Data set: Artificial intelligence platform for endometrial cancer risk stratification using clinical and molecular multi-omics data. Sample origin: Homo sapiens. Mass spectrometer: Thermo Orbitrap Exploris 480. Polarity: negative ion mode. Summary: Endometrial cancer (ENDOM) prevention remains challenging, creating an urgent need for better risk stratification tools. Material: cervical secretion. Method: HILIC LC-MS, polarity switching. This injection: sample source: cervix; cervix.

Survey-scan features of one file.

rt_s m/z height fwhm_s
341 260.125 2.3e5 6
341 359.125 2.2e5 5
342 256.094 4.2e5 6
343 301.152 7.8e5 6
343 292.104 5.5e5 6
343 358.198 2.7e5 11
343 520.216 2.4e5 5
343 306.040 2.3e5 7
343 116.929 2.4e6 15
343 264.041 2.0e6 6
343 102.056 7.1e5 9
343 196.002 4.1e5 9
343 267.110 3.7e5 5
343 331.162 3.3e5 13
343 534.131 3.0e5 14
343 117.929 2.9e5 34
343 217.108 2.8e5 6
343 244.094 2.3e5 5
344 75.009 1.6e6 5
344 265.094 3.6e5 5
344 449.179 2.7e5 5
344 228.099 2.5e5 9
345 274.105 1.3e6 6
345 149.046 4.1e5 6
345 255.099 3.4e5 6
345 80.917 3.4e5 41
345 236.953 2.5e5 21
345 242.115 5.5e5 7
345 302.073 2.4e5 9
346 191.056 1.5e6 8
346 383.120 5.9e5 16
347 73.030 6.2e5 9
347 125.018 4.5e5 8
347 161.057 4.3e5 6
347 131.046 4.1e5 6
347 163.025 2.5e5 25
347 269.089 2.4e5 5
347 115.004 9.7e5 4
347 232.083 2.6e5 5
348 75.009 1.5e6 6
348 114.020 9.2e5 5
348 325.114 8.0e5 7
349 486.232 3.9e5 5
349 242.078 3.5e5 6
349 158.010 3.1e6 9
349 378.104 2.5e6 6
349 187.098 1.7e6 5
349 321.083 1.3e6 6
349 194.906 9.5e5 21
349 185.020 4.3e5 8
350 279.098 7.5e5 5
350 540.084 2.3e5 10
351 251.091 1.3e6 5
351 398.074 6.6e5 6
351 591.178 5.7e5 5
351 491.162 4.9e5 5
351 799.210 4.4e5 3
351 355.062 2.2e5 6
351 303.131 2.2e5 4
351 333.080 1.6e6 6
351 336.055 1.4e6 5
351 723.219 9.3e5 4
351 541.117 6.5e5 5
351 547.126 5.8e5 5
351 577.198 4.0e5 4
351 445.230 2.8e5 5
351 358.173 2.7e5 5
351 751.214 2.7e5 5
352 1071.957 2.1e6 5
352 273.059 1.2e6 6
352 598.368 5.7e5 7
352 572.115 5.0e5 5
352 768.241 3.1e5 5
352 224.056 2.7e5 4
352 315.029 2.4e5 6
352 415.083 2.2e5 6
352 261.088 2.2e5 5
353 314.073 5.5e5 5
353 349.008 4.0e5 5
353 563.218 3.8e5 18
353 366.997 3.2e5 5
353 452.080 2.1e6 4
353 344.968 1.7e6 3
353 293.114 1.5e6 4
353 518.102 1.4e6 9
353 135.895 1.3e6 3
353 857.847 1.3e6 3
353 519.109 1.2e6 3
353 856.852 6.8e5 3
353 132.900 6.0e5 4
353 309.036 5.4e5 3
353 415.232 5.1e5 6
353 78.959 4.9e5 4
353 230.013 4.1e5 5
353 241.083 3.3e5 5
353 513.075 3.3e5 3
353 137.892 3.2e5 2
353 315.041 2.9e5 11
353 392.040 2.8e5 3
353 287.125 2.6e5 4
